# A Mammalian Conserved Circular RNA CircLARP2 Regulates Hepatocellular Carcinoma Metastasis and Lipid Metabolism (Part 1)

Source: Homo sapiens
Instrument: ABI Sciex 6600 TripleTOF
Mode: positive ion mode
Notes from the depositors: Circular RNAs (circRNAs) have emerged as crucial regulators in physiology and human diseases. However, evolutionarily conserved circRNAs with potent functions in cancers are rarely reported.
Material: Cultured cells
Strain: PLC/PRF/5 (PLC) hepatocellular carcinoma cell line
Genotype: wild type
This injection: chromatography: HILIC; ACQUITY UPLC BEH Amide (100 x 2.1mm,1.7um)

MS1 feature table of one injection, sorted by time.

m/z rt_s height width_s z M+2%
1003.881 313 4.3e3 10 1 -
1179.023 313 4.0e3 10 - -
1015.345 313 3.5e3 3 - -
621.972 313 3.5e3 6 - -
1070.011 313 3.5e3 3 - -
1145.035 313 2.5e3 9 - -
1151.683 313 2.2e3 8 3 -
979.682 314 1.9e4 7 - -
1116.359 314 1.7e4 8 1 -
1062.026 314 1.7e4 8 1 -
952.351 314 1.4e4 9 - -
1198.365 314 1.4e4 9 - -
1101.004 314 1.2e4 16 2 -
896.498 314 1.2e4 17 - -
1049.526 314 1.1e4 10 - -
1089.359 314 9.6e3 7 1 -
897.684 314 9.4e3 9 1 -
1171.697 314 9.0e3 8 - -
1062.356 314 8.1e3 8 - -
898.021 314 6.7e3 8 - -
773.990 314 5.0e3 5 - -
122.072 314 5.0e3 6 - -
1195.996 314 4.5e3 7 - -
514.402 314 4.3e3 15 - -
870.355 314 4.0e3 10 3 -
476.045 314 3.2e3 5 - -
1124.343 314 3.2e3 7 - -
519.014 314 2.5e3 8 - -
683.021 314 2.4e3 11 - -
1060.001 315 1.1e4 17 2 -
1035.030 315 9.8e3 12 - -
1171.363 315 9.7e3 11 - -
1142.009 315 9.5e3 16 1 -
937.994 315 6.0e3 16 - -
1144.687 315 4.9e3 3 - -
1015.013 315 4.3e3 14 - -
1124.678 315 3.2e3 6 - -
390.988 315 2.6e3 5 - -
936.995 315 1.7e4 17 2 -
846.021 315 1.0e4 17 - -
803.518 315 9.3e3 10 - -
1089.704 315 7.5e3 8 - -
312.039 315 5.9e3 7 - -
721.515 315 4.4e3 10 - -
922.130 315 4.2e3 6 1 -
640.054 315 3.2e3 6 - -
813.992 316 2.1e4 18 1 -
676.894 316 7.6e3 12 1 -
595.156 316 6.7e3 8 - -
953.021 316 6.0e3 5 - -
840.384 316 6.0e3 7 1 -
979.004 316 5.1e3 16 - -
349.915 316 3.6e3 8 - -
1020.005 316 3.4e3 16 2 -
148.034 316 2.6e3 5 - -
518.011 317 1.5e4 18 - -
558.044 317 6.7e3 6 1 -
953.357 317 4.6e3 3 - -
809.998 317 3.8e3 11 - -
1102.005 317 3.7e3 10 - -
722.047 317 3.3e3 7 - -
188.998 317 1.7e4 14 - -
268.167 317 1.7e4 20 - -
186.421 317 1.4e4 9 - -
431.661 317 1.0e4 9 - -
600.011 317 8.9e3 19 - -
676.903 317 4.8e3 9 - -
1015.002 317 4.4e3 5 1 -
650.992 317 4.1e3 8 - -
576.034 317 3.6e3 3 - -
748.980 317 2.2e3 12 - -
513.405 318 1.8e4 14 - -
1183.010 318 1.1e4 16 - -
814.495 318 1.1e4 14 - -
312.035 318 6.7e3 6 - -
436.010 318 6.3e3 18 - -
531.982 318 4.8e3 6 - -
609.996 318 3.6e3 13 - -
500.989 318 3.4e3 18 - -
912.995 318 3.2e3 8 - -
595.970 318 3.0e3 3 - -
897.497 318 2.5e3 5 - -
457.961 319 3.2e3 4 - -
390.992 319 4.5e3 3 - -
974.006 319 2.3e3 7 - -
105.995 320 1.1e4 22 - -
773.490 320 8.6e3 19 2 -
390.048 320 3.7e3 12 - -
266.112 320 2.8e3 6 - -
933.002 320 2.4e3 3 - -
672.991 320 2.4e3 5 - -
513.411 321 9.7e3 5 - -
938.010 321 3.8e3 6 - -
1064.974 321 2.9e3 7 - -
652.048 321 2.7e3 5 - -
1032.984 322 5.5e3 14 1 -
736.961 322 3.6e3 14 - -
106.997 322 2.8e3 20 - -
860.988 322 2.5e3 12 - -
252.107 322 2.3e3 12 - -
732.493 322 1.1e4 17 - -
650.492 322 1.0e4 12 - -
609.490 322 9.2e3 18 - -
1101.498 322 6.6e3 8 1 -
144.046 322 5.2e3 24 - -
390.989 322 5.0e3 5 - -
613.985 322 4.2e3 3 - -
900.970 322 2.9e3 12 - -
582.991 322 2.8e3 14 - -
828.996 322 2.6e3 11 - -
1086.942 322 2.5e3 5 - -
584.986 322 2.4e3 12 - -
1097.000 322 2.4e3 5 - -
204.967 322 2.3e3 14 - -
106.994 322 2.2e3 5 - -
896.002 323 1.9e4 6 1 -
1194.988 323 1.7e4 16 1 20
526.984 323 1.7e4 16 - -
855.004 323 1.7e4 6 - -
1049.032 323 7.1e3 4 - -
531.977 323 6.0e3 5 - -
990.481 323 5.5e3 6 - -
1072.482 323 3.7e3 11 2 -
1179.007 323 3.5e3 7 - -
595.970 323 3.2e3 5 - -
1143.012 323 2.5e3 3 - -
449.980 324 6.9e3 8 - -
896.507 324 6.6e3 6 2 -
786.980 324 4.9e3 14 - -
654.963 324 3.3e3 12 - -
494.030 324 2.7e3 14 - -
858.990 324 7.6e3 9 1 -
855.501 324 6.5e3 3 - -
226.043 324 5.2e3 18 - -
621.467 324 4.5e3 7 - -
1114.993 324 4.5e3 5 - -
1031.481 324 4.3e3 8 - -
298.021 324 2.8e3 3 - -
837.008 324 2.2e3 6 - -
694.984 325 1.4e4 7 1 21
691.489 325 1.3e4 16 - -
621.971 325 1.3e4 10 1 -
989.978 325 8.9e3 8 1 -
1071.982 325 8.6e3 6 1 -
527.490 325 6.7e3 7 - -
826.476 325 6.2e3 8 - -
1083.960 325 5.9e3 6 1 -
650.994 325 5.6e3 4 - -
1153.982 325 4.8e3 6 - -
801.967 325 4.7e3 3 - -
1113.494 325 4.2e3 5 - -
691.995 325 4.0e3 15 - -
862.983 325 3.9e3 5 - -
282.976 325 3.7e3 13 - -
1195.495 325 3.5e3 6 - -
664.992 325 3.4e3 15 - -
244.953 325 3.2e3 5 - -
746.995 325 3.1e3 10 - -
698.982 325 3.1e3 7 - -
1154.488 325 3.0e3 7 - -
485.983 325 2.8e3 10 - -
616.980 325 2.6e3 6 - -
254.978 325 2.5e3 7 - -
673.014 325 2.5e3 5 - -
579.967 326 1.5e4 8 2 -
825.976 326 1.5e4 8 - -
907.975 326 1.1e4 7 2 -
531.983 326 8.0e3 3 - -
867.477 326 6.3e3 7 - -
949.486 326 5.9e3 7 - -
1124.963 326 5.9e3 6 1 -
703.476 326 5.8e3 7 - -
527.484 326 4.9e3 5 - -
500.987 326 4.3e3 9 - -
572.063 326 3.9e3 9 - -
345.014 326 3.5e3 7 - -
613.980 326 3.3e3 5 - -
390.046 326 3.2e3 7 - -
853.962 326 3.2e3 3 - -
262.980 326 3.2e3 11 - -
616.971 326 3.1e3 7 - -
1113.480 326 3.1e3 6 - -
1046.955 326 2.9e3 7 - -
450.974 326 2.7e3 13 - -
62.982 326 2.7e3 10 - -
614.983 326 2.3e3 7 - -
366.972 326 7.7e3 12 - -
1001.960 326 7.6e3 5 1 -
662.471 326 6.2e3 6 - -
472.993 326 6.1e3 13 - -
1042.963 326 5.4e3 7 2 -
964.950 326 3.5e3 7 - -
657.978 326 3.4e3 7 - -
920.458 326 3.3e3 5 - -
1002.461 326 3.3e3 5 - -
961.465 326 3.1e3 6 - -
1125.477 326 3.0e3 5 - -
254.984 326 2.7e3 16 - -
1084.467 326 2.4e3 5 - -
719.964 326 2.4e3 6 - -
